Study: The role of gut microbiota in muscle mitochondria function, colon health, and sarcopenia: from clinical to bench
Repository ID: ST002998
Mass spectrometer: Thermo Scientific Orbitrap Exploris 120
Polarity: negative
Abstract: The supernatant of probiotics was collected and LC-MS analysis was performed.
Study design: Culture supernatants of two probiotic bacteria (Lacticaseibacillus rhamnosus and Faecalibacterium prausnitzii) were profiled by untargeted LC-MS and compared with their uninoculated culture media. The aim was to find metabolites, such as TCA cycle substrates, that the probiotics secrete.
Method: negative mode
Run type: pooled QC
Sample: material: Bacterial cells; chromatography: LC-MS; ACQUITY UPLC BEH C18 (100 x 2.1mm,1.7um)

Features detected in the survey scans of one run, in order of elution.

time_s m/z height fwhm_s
166 186.1 1.2e5 5
167 332.2 2.7e6 3
167 435.2 2.3e6 3
167 389.2 1.9e6 3
167 492.3 1.4e6 3
167 551.3 1.2e6 5
167 390.2 1.1e6 3
167 484.3 1.1e6 3
167 438.2 9.0e5 3
167 376.2 7.1e5 3
167 357.2 6.7e5 3
167 476.3 6.0e5 3
167 359.2 5.3e5 3
167 601.4 4.7e5 3
167 749.5 3.9e5 3
167 361.1 2.4e5 3
167 497.3 1.6e5 3
167 256.2 1.6e5 13
167 499.3 1.5e5 4
168 114.0 2.3e6 3
168 144.0 2.2e6 4
168 277.1 2.1e6 7
168 126.0 1.0e6 4
168 283.3 4.5e5 7
168 617.3 4.4e5 3
168 788.5 1.7e5 3
168 172.1 1.1e6 3
168 301.1 7.0e5 4
168 294.1 2.5e5 3
168 317.1 1.5e5 3
169 545.3 1.9e6 5
169 349.1 1.5e6 3
169 274.0 1.3e6 3
169 366.2 1.2e6 5
169 281.1 1.2e6 3
169 367.1 1.1e6 5
169 413.2 1.1e6 8
169 448.2 9.4e5 7
169 224.1 8.4e5 4
169 512.3 6.7e5 4
